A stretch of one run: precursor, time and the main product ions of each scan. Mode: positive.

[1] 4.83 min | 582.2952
495.2489 : 100 | 501.1257 : 38 | 497.3246 : 36 | 496.7136 : 32 | 564.3724 : 28 | 523.2631 : 27 | 522.1646 : 23 | 528.6274 : 19 | 462.3586 : 18 | 565.3140 : 18 | 500.0634 : 16 | 546.2297 : 12 | 538.2539 : 11 | 525.2939 : 10 | 547.2025 : 9 | 524.1891 : 9 | 464.4075 : 7 | 494.4533 : 7

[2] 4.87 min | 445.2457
427.2780 : 100 | 429.1054 : 83 | 362.9448 : 45 | 409.2334 : 30 | 387.1149 : 24 | 385.0541 : 24 | 399.3715 : 16 | 436.7956 : 12 | 401.4476 : 11 | 333.1070 : 11 | 388.1193 : 11 | 428.1720 : 8 | 363.9222 : 8 | 386.1901 : 8 | 374.2131 : 8 | 287.1440 : 8 | 329.2354 : 8 | 382.8471 : 7

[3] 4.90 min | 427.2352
409.2740 : 100 | 269.1355 : 99 | 369.0441 : 99 | 345.0675 : 67 | 418.8105 : 56 | 287.2726 : 29 | 327.2186 : 29 | 343.0210 : 28 | 315.3031 : 27 | 342.0941 : 22 | 367.2405 : 21 | 391.3327 : 20 | 410.3535 : 19 | 381.3532 : 14 | 339.0659 : 14 | 349.3794 : 12 | 363.7971 : 11 | 337.1740 : 9

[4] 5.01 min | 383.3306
383.3357 : 100 | 365.3154 : 76 | 366.3300 : 10 | 325.1225 : 9 | 157.0823 : 9 | 324.2442 : 8 | 323.1309 : 7 | 213.2348 : 6 | 271.2275 : 6 | 185.1866 : 6 | 299.0919 : 5 | 285.0804 : 5 | 239.2426 : 5 | 95.0467 : 4 | 225.1285 : 4 | 255.2620 : 3 | 355.2850 : 3 | 281.2104 : 3

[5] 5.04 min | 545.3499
96.0806 : 100 | 128.9538 : 37 | 377.1978 : 35 | 97.0840 : 29 | 375.1862 : 27 | 305.1418 : 19 | 527.2990 : 14 | 247.3053 : 13 | 433.2341 : 13 | 164.9204 : 13 | 250.8648 : 13 | 403.9619 : 12 | 268.0509 : 12 | 190.9566 : 12 | 130.9262 : 12 | 239.9607 : 11 | 522.0753 : 11 | 308.3464 : 11

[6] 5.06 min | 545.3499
527.2682 : 100 | 484.9857 : 85 | 487.1515 : 63 | 462.8947 : 53 | 488.1410 : 41 | 501.2095 : 40 | 459.8720 : 40 | 423.3181 : 35 | 528.2992 : 31 | 473.1404 : 30 | 433.2527 : 29 | 513.2775 : 28 | 526.4213 : 26 | 387.1124 : 26 | 427.1934 : 25 | 377.1485 : 25 | 518.9216 : 21 | 437.4459 : 21

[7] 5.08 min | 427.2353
128.9536 : 100 | 262.9811 : 64 | 344.8775 : 47 | 318.8979 : 34 | 409.3079 : 31 | 262.8983 : 30 | 111.0441 : 24 | 310.9037 : 18 | 129.0556 : 16 | 423.1238 : 16 | 214.2383 : 16 | 286.9431 : 16 | 128.9979 : 16 | 104.9920 : 15 | 409.1672 : 15 | 208.9873 : 15 | 330.0414 : 15 | 142.1139 : 15

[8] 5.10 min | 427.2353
409.2276 : 100 | 344.9787 : 90 | 269.1629 : 62 | 369.0318 : 45 | 367.3016 : 32 | 391.2078 : 29 | 410.2627 : 19 | 418.6504 : 17 | 287.2670 : 16 | 334.2362 : 16 | 383.2635 : 12 | 399.1277 : 11 | 314.9476 : 10 | 342.9727 : 9 | 381.3395 : 9 | 370.2784 : 8 | 310.9203 : 8 | 334.9795 : 7

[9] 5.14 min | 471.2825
357.2244 : 100 | 413.2091 : 56 | 410.9589 : 14 | 453.2930 : 13 | 115.0859 : 11 | 378.0007 : 9 | 299.1754 : 7 | 454.4406 : 7 | 435.1699 : 6 | 378.8997 : 5 | 415.2280 : 5 | 386.7089 : 5 | 429.1496 : 5 | 389.0282 : 4 | 356.1263 : 4 | 411.9965 : 4 | 354.9630 : 3 | 462.7534 : 3

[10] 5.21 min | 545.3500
527.2048 : 100 | 485.2192 : 48 | 460.1455 : 37 | 487.0980 : 36 | 489.2163 : 26 | 455.4565 : 23 | 461.0763 : 21 | 429.3403 : 17 | 423.2780 : 16 | 463.1255 : 15 | 394.1511 : 14 | 528.2194 : 13 | 377.2570 : 12 | 375.1898 : 11 | 509.2768 : 10 | 427.7799 : 10 | 404.1494 : 9 | 464.1333 : 9

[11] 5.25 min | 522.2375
503.4838 : 100 | 504.4481 : 50 | 449.2085 : 37 | 347.2840 : 30 | 348.2950 : 21 | 505.2106 : 19 | 436.9065 : 9 | 464.1105 : 9 | 264.1438 : 8 | 280.1458 : 7 | 265.3279 : 7 | 279.1557 : 6 | 461.7030 : 6 | 486.2754 : 5 | 281.2901 : 5 | 440.3383 : 5 | 468.5304 : 5 | 496.9347 : 5

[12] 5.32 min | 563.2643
545.4191 : 100 | 544.5878 : 71 | 503.1833 : 57 | 505.1847 : 33 | 479.0676 : 21 | 507.2806 : 20 | 527.5320 : 19 | 480.9335 : 16 | 481.8799 : 15 | 546.3079 : 14 | 519.1381 : 13 | 477.8939 : 11 | 504.1976 : 10 | 506.0716 : 10 | 487.2071 : 9 | 475.4795 : 8 | 520.9790 : 7 | 331.3338 : 7

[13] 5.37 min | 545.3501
527.1975 : 100 | 487.2507 : 37 | 528.1720 : 27 | 485.0551 : 27 | 462.9445 : 20 | 375.1683 : 18 | 509.1079 : 17 | 460.9833 : 16 | 501.2664 : 16 | 486.0352 : 11 | 406.0839 : 8 | 265.2256 : 8 | 537.2952 : 8 | 478.3149 : 8 | 247.0018 : 7 | 243.2164 : 7 | 370.1912 : 7 | 428.3556 : 7

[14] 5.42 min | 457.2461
439.4046 : 100 | 399.1602 : 40 | 397.1133 : 20 | 372.1360 : 17 | 375.0039 : 17 | 373.1070 : 14 | 413.0644 : 14 | 421.4619 : 13 | 398.1301 : 12 | 341.1992 : 11 | 325.1570 : 10 | 440.3375 : 10 | 299.2902 : 9 | 337.3557 : 9 | 369.3562 : 8 | 355.7370 : 7 | 411.1100 : 6 | 438.4511 : 5

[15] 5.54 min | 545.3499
527.3735 : 100 | 485.1661 : 42 | 486.9522 : 42 | 526.5510 : 32 | 184.1883 : 26 | 501.3992 : 19 | 462.9995 : 18 | 528.2791 : 18 | 513.1619 : 17 | 433.3893 : 16 | 510.4474 : 15 | 461.0354 : 12 | 487.6769 : 12 | 500.7693 : 9 | 470.2794 : 8 | 375.2326 : 8 | 377.2488 : 8 | 390.7191 : 8

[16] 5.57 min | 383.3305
365.3123 : 100 | 374.7939 : 20 | 366.3136 : 18 | 157.0479 : 12 | 247.1422 : 11 | 323.0537 : 10 | 163.1411 : 9 | 375.3958 : 8 | 271.1855 : 7 | 107.0933 : 7 | 339.0897 : 6 | 281.0929 : 5 | 309.2472 : 5 | 171.1416 : 5 | 229.2310 : 5 | 257.1824 : 4 | 299.2042 : 4 | 175.1707 : 4

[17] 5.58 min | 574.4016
184.0733 : 100 | 375.1714 : 64 | 104.1068 : 51 | 431.2348 : 45 | 487.2976 : 11 | 410.8517 : 11 | 556.3141 : 9 | 357.1500 : 8 | 128.9526 : 7 | 520.3373 : 6 | 538.3403 : 5 | 164.9809 : 4 | 139.0594 : 4 | 294.0547 : 4 | 219.1850 : 4 | 280.1611 : 4 | 133.0858 : 4 | 100.1124 : 4

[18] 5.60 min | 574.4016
487.2575 : 100 | 556.3174 : 94 | 557.3555 : 68 | 431.2502 : 22 | 184.0055 : 16 | 516.2926 : 13 | 514.2984 : 11 | 492.8361 : 11 | 538.2333 : 10 | 489.2273 : 8 | 542.2668 : 8 | 515.0730 : 8 | 531.3423 : 7 | 530.1218 : 7 | 417.1572 : 6 | 471.0509 : 6 | 517.1772 : 6 | 490.0702 : 6

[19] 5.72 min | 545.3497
527.3172 : 100 | 485.2227 : 87 | 487.3766 : 76 | 463.0472 : 64 | 526.2808 : 47 | 445.1692 : 39 | 460.9212 : 34 | 375.1368 : 31 | 509.4915 : 31 | 461.9552 : 27 | 486.6621 : 25 | 459.8315 : 24 | 501.3566 : 22 | 184.2069 : 20 | 528.1819 : 19 | 503.2242 : 16 | 403.1555 : 16 | 319.2130 : 13

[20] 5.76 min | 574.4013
487.3109 : 100 | 556.4568 : 28 | 431.2774 : 26 | 557.4291 : 23 | 514.2781 : 9 | 492.5865 : 9 | 515.3102 : 6 | 516.1649 : 5 | 555.7405 : 5 | 530.2114 : 4 | 489.1567 : 4 | 385.3623 : 3 | 375.3166 : 3 | 490.1695 : 3 | 355.3271 : 3 | 532.8682 : 3 | 520.5400 : 3 | 263.2587 : 2

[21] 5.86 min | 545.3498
527.3950 : 100 | 485.0812 : 75 | 536.4580 : 68 | 463.0664 : 38 | 460.9263 : 23 | 487.1584 : 21 | 246.0873 : 18 | 185.0203 : 18 | 528.2492 : 16 | 346.2858 : 15 | 371.3981 : 14 | 526.4371 : 13 | 502.8972 : 13 | 399.2298 : 12 | 405.3399 : 12 | 457.3895 : 12 | 283.0738 : 10 | 482.3823 : 10

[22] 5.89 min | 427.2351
409.2343 : 100 | 345.1007 : 50 | 269.1962 : 47 | 367.3391 : 25 | 369.2636 : 20 | 315.3039 : 19 | 343.1506 : 10 | 339.2481 : 9 | 410.1942 : 9 | 129.1083 : 9 | 199.2275 : 8 | 391.4138 : 7 | 382.8770 : 5 | 313.3067 : 5 | 355.3522 : 5 | 418.3190 : 5 | 185.0778 : 5 | 231.2064 : 5

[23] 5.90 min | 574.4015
375.1714 : 100 | 431.2346 : 73 | 487.2974 : 20 | 133.0862 : 5 | 377.1983 : 5 | 455.1873 : 4 | 134.0896 : 4 | 371.1641 : 3 | 319.1082 : 3 | 555.4456 : 3 | 477.9124 : 3 | 536.0103 : 3 | 564.5142 : 3 | 398.2605 : 3 | 521.7465 : 3 | 193.8969 : 3 | 189.1710 : 3 | 568.3039 : 2

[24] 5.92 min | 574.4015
487.2742 : 100 | 557.4167 : 31 | 556.4199 : 30 | 431.2715 : 27 | 452.4032 : 20 | 555.6255 : 10 | 516.3719 : 9 | 451.4537 : 9 | 514.3868 : 7 | 486.3896 : 6 | 524.6245 : 6 | 375.2386 : 6 | 489.1005 : 6 | 542.3748 : 5 | 515.3005 : 5 | 493.0008 : 5 | 490.1707 : 5 | 420.4919 : 5

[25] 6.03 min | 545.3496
527.4490 : 100 | 526.5089 : 34 | 485.2615 : 19 | 487.3064 : 17 | 184.2268 : 17 | 419.8240 : 10 | 460.7581 : 9 | 444.2657 : 8 | 525.5158 : 7 | 185.1229 : 7 | 425.3408 : 5 | 474.3600 : 5 | 519.0568 : 5 | 537.4901 : 5 | 361.2705 : 5 | 319.3854 : 4 | 515.5436 : 4 | 383.1209 : 4

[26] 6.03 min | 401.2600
199.0732 : 100 | 201.0774 : 81 | 200.0766 : 65 | 301.1673 : 40 | 300.1650 : 23 | 143.0104 : 21 | 101.0959 : 20 | 145.0144 : 11 | 299.1606 : 9 | 98.9840 : 8 | 102.0995 : 8 | 124.9992 : 4 | 401.2599 : 4 | 144.0138 : 3 | 100.9883 : 3 | 244.1052 : 3 | 243.1022 : 2 | 113.8614 : 2

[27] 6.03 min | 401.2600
301.1930 : 100 | 300.2148 : 94 | 299.2135 : 42 | 199.1049 : 17 | 200.1038 : 13 | 201.1104 : 9

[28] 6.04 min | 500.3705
359.2670 : 100 | 399.1734 : 69 | 482.2720 : 18 | 491.6818 : 7 | 415.0722 : 6 | 483.4107 : 5 | 481.4938 : 4 | 419.1779 : 4 | 102.1254 : 4 | 465.5097 : 3 | 442.2445 : 3 | 464.2827 : 3 | 401.2373 : 2 | 468.1437 : 2 | 341.0807 : 2 | 364.7961 : 2 | 457.0031 : 2 | 288.1588 : 2

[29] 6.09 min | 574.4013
487.2935 : 100 | 431.2363 : 24 | 375.1814 : 3 | 556.4344 : 3 | 555.5343 : 2 | 455.2865 : 1 | 514.3150 : 1 | 516.4114 : 1 | 452.3718 : 1 | 557.4510 : 1

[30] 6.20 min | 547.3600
529.3870 : 100 | 487.3164 : 51 | 530.4319 : 42 | 488.3183 : 33 | 528.4317 : 25 | 489.1664 : 13 | 537.1946 : 12 | 462.4886 : 12 | 320.2600 : 11 | 307.3636 : 10 | 384.1901 : 9 | 538.4399 : 9 | 524.3949 : 8 | 455.5449 : 8 | 427.2555 : 8 | 511.2235 : 8 | 486.1851 : 7 | 373.2110 : 6

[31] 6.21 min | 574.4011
375.1721 : 100 | 431.2346 : 75 | 487.2958 : 23 | 124.8505 : 5 | 90.1175 : 5 | 229.2303 : 4 | 90.9252 : 4 | 288.1406 : 4 | 368.3732 : 4 | 485.5032 : 4 | 252.1734 : 4 | 484.1316 : 4 | 308.0343 : 4 | 315.2981 : 4 | 407.9947 : 4 | 319.3157 : 4 | 394.8982 : 4 | 198.0562 : 4

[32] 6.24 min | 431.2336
375.1716 : 100 | 319.1093 : 53 | 146.9818 : 11 | 285.2422 : 10 | 263.0470 : 7 | 413.3394 : 3 | 98.9839 : 2 | 387.1906 : 1 | 387.2585 : 1

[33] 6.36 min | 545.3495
184.0732 : 100 | 185.0771 : 20 | 104.1071 : 4 | 484.1914 : 3 | 128.9538 : 2 | 453.4005 : 2 | 451.7978 : 2 | 309.9695 : 2 | 426.1622 : 2 | 510.5903 : 2 | 187.9367 : 2 | 90.0382 : 2 | 256.0775 : 2 | 105.8881 : 2 | 431.1017 : 2 | 241.7856 : 2

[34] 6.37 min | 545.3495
527.3634 : 100 | 184.0388 : 83 | 487.4554 : 20 | 528.2917 : 13 | 185.0792 : 13 | 491.6960 : 11 | 486.7502 : 11 | 485.4048 : 9 | 526.4780 : 8 | 463.1381 : 7 | 405.2955 : 5 | 414.8740 : 4 | 460.9522 : 4 | 457.3154 : 4 | 421.3587 : 4 | 317.3754 : 3 | 472.8830 : 3 | 501.3207 : 3

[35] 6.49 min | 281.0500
263.1779 : 100 | 245.1627 : 30 | 207.0794 : 27 | 206.0892 : 20 | 235.2808 : 13 | 179.2139 : 12 | 221.1797 : 12 | 154.9742 : 11 | 151.1635 : 7 | 204.9425 : 6 | 239.2357 : 6 | 194.2002 : 6 | 211.2227 : 5 | 165.1726 : 5 | 223.1512 : 5 | 175.1706 : 5 | 163.2082 : 5 | 183.1768 : 4

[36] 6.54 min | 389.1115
333.0792 : 100 | 371.1733 : 53 | 372.3068 : 14 | 357.1135 : 9 | 361.3121 : 8 | 353.3589 : 7 | 259.1891 : 7 | 315.2368 : 6 | 291.2462 : 6 | 319.2870 : 5 | 329.2370 : 5 | 277.2975 : 3 | 263.1611 : 3 | 219.1246 : 3 | 249.2436 : 3 | 167.1766 : 3 | 345.2731 : 3 | 231.2453 : 2

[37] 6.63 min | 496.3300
478.2980 : 100 | 477.3156 : 31 | 184.0115 : 21 | 185.0425 : 9 | 104.0655 : 6 | 186.0550 : 5 | 479.3227 : 5 | 476.3137 : 4 | 105.0764 : 3

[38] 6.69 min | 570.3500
552.3138 : 100 | 551.3065 : 67 | 184.0201 : 23 | 553.4046 : 9 | 185.0909 : 7 | 550.4440 : 5 | 186.0202 : 2 | 509.1327 : 2 | 371.3197 : 1

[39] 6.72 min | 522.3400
184.0734 : 100 | 185.0771 : 37 | 186.0779 : 27 | 104.1069 : 3 | 504.3362 : 3 | 124.9999 : 2 | 458.4082 : 1

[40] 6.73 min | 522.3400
504.3572 : 100 | 184.0586 : 73 | 185.0467 : 36 | 186.0721 : 23 | 503.4364 : 10 | 502.3783 : 4 | 485.4867 : 2 | 486.4451 : 2 | 468.4813 : 2 | 457.5244 : 2 | 458.5547 : 1

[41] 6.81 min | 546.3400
184.0732 : 100 | 104.1068 : 44 | 185.0769 : 34 | 186.0777 : 23 | 546.3458 : 17 | 105.1101 : 11 | 528.3350 : 9 | 124.9995 : 2 | 106.1102 : 1

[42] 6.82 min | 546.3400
528.3706 : 100 | 527.3929 : 72 | 184.0895 : 29 | 529.3834 : 16 | 185.1113 : 9 | 186.1938 : 4 | 526.4123 : 4

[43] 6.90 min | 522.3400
184.0733 : 100 | 104.1068 : 44 | 185.0770 : 40 | 186.0778 : 29 | 105.1101 : 14 | 522.3462 : 14 | 504.3359 : 10 | 124.9997 : 3 | 339.2802 : 2 | 106.1104 : 2 | 258.1099 : 1 | 338.2768 : 1

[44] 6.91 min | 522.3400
504.3264 : 100 | 503.3638 : 29 | 184.0337 : 24 | 185.0424 : 11 | 186.0462 : 6 | 502.4637 : 4

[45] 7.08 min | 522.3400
184.0733 : 100 | 461.2040 : 83 | 522.3454 : 57 | 104.1068 : 48 | 185.0770 : 37 | 186.0778 : 28 | 167.9797 : 20 | 105.1102 : 17 | 504.3361 : 16 | 458.4082 : 5 | 479.2166 : 3 | 486.4006 : 3 | 457.4024 : 3 | 468.3903 : 2 | 106.1110 : 2 | 485.3950 : 2 | 504.4045 : 2 | 339.2787 : 2

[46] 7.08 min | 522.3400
504.3637 : 100 | 461.1958 : 90 | 184.0665 : 14 | 503.5451 : 6 | 486.4272 : 6 | 185.0761 : 5 | 458.5275 : 4 | 186.0742 : 4 | 522.3455 : 4 | 502.3335 : 3 | 468.4794 : 3 | 485.4580 : 3 | 457.4290 : 3 | 168.0508 : 2 | 462.2917 : 2 | 467.4790 : 1 | 505.3363 : 1

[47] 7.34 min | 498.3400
184.0734 : 100 | 185.0770 : 38 | 186.0778 : 31 | 104.1068 : 4 | 480.3336 : 3 | 124.9991 : 1 | 315.2800 : 1 | 105.1101 : 1

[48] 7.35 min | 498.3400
480.3224 : 100 | 184.0452 : 79 | 185.0256 : 39 | 479.3347 : 26 | 186.0163 : 24 | 478.3534 : 4 | 125.0263 : 1

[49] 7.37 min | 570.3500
184.0733 : 100 | 104.1068 : 53 | 570.3552 : 15 | 510.2670 : 11 | 552.3450 : 9 | 511.2697 : 7 | 258.1103 : 2 | 124.9999 : 2 | 133.0859 : 2 | 105.1102 : 2 | 509.2653 : 2 | 146.9816 : 2 | 387.2888 : 1

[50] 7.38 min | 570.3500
552.3264 : 100 | 184.0275 : 17 | 553.3972 : 15 | 510.2822 : 6 | 511.2674 : 5 | 509.3594 : 1 | 371.2020 : 1

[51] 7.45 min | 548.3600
530.4021 : 100 | 487.2983 : 23 | 184.0977 : 17 | 529.5618 : 6 | 185.0785 : 6 | 528.4041 : 4 | 186.1343 : 4 | 531.3047 : 2 | 489.4156 : 2 | 488.2929 : 2 | 490.3367 : 1 | 512.4943 : 1 | 502.5663 : 1

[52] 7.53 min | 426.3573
367.3005 : 100 | 265.2584 : 28 | 283.1817 : 22 | 297.1945 : 21 | 311.2355 : 19 | 269.1535 : 17 | 255.1498 : 15 | 247.2573 : 15 | 241.2133 : 8 | 325.2410 : 6 | 227.1143 : 6 | 157.0262 : 6 | 181.1495 : 3 | 153.1395 : 3 | 149.0990 : 3 | 167.1970 : 3 | 144.1725 : 3 | 177.1598 : 2

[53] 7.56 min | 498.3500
184.0733 : 100 | 104.1068 : 41 | 185.0770 : 36 | 186.0777 : 23 | 498.3459 : 21 | 105.1101 : 12 | 480.3354 : 9 | 479.3320 : 3 | 315.2799 : 2 | 314.2769 : 2 | 124.9997 : 1 | 258.1098 : 1 | 259.1148 : 1 | 260.1144 : 1 | 313.2745 : 1

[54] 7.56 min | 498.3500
479.3767 : 100 | 480.3071 : 40 | 184.0490 : 25 | 185.0451 : 9 | 104.0934 : 7 | 105.1033 : 2 | 186.0644 : 2

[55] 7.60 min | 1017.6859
184.0732 : 100 | 496.3398 : 24 | 104.1068 : 16 | 522.3555 : 5 | 478.3290 : 5 | 124.9997 : 3 | 258.1099 : 1 | 504.3441 : 1

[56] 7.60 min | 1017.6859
522.3220 : 100 | 496.3214 : 97 | 625.4165 : 41 | 478.3138 : 17 | 504.3363 : 12 | 510.3593 : 8 | 679.3961 : 7 | 536.3450 : 7 | 958.5814 : 3

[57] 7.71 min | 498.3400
184.0733 : 100 | 104.1068 : 47 | 185.0770 : 40 | 186.0778 : 30 | 498.3459 : 18 | 105.1100 : 14 | 480.3356 : 11 | 315.2794 : 3 | 124.9996 : 3 | 106.1106 : 2 | 314.2780 : 2 | 258.1094 : 1 | 259.1145 : 1

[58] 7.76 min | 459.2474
313.2671 : 100 | 146.9691 : 66 | 415.2528 : 35 | 441.3295 : 33 | 314.3084 : 15 | 442.3428 : 11 | 423.3112 : 5 | 403.3736 : 5 | 335.4164 : 4 | 431.4268 : 4 | 371.2715 : 4 | 336.3082 : 3 | 177.1435 : 3 | 133.0443 : 3 | 413.3871 : 3 | 343.3154 : 3 | 340.4071 : 3 | 416.2812 : 3

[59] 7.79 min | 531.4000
184.0733 : 100 | 531.4046 : 64 | 104.1068 : 51 | 185.0770 : 36 | 186.0778 : 26 | 513.3946 : 18 | 105.1101 : 15 | 348.3405 : 2 | 106.1106 : 2 | 258.1104 : 1 | 259.1093 : 1

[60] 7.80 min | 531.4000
513.4435 : 100 | 512.4799 : 44 | 184.0955 : 26 | 185.1096 : 10 | 186.1192 : 6 | 511.5235 : 5

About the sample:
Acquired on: LTQ Velos ETD
Method: LC-MS/MS lipidomics positive mode
Run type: pooled QC
Data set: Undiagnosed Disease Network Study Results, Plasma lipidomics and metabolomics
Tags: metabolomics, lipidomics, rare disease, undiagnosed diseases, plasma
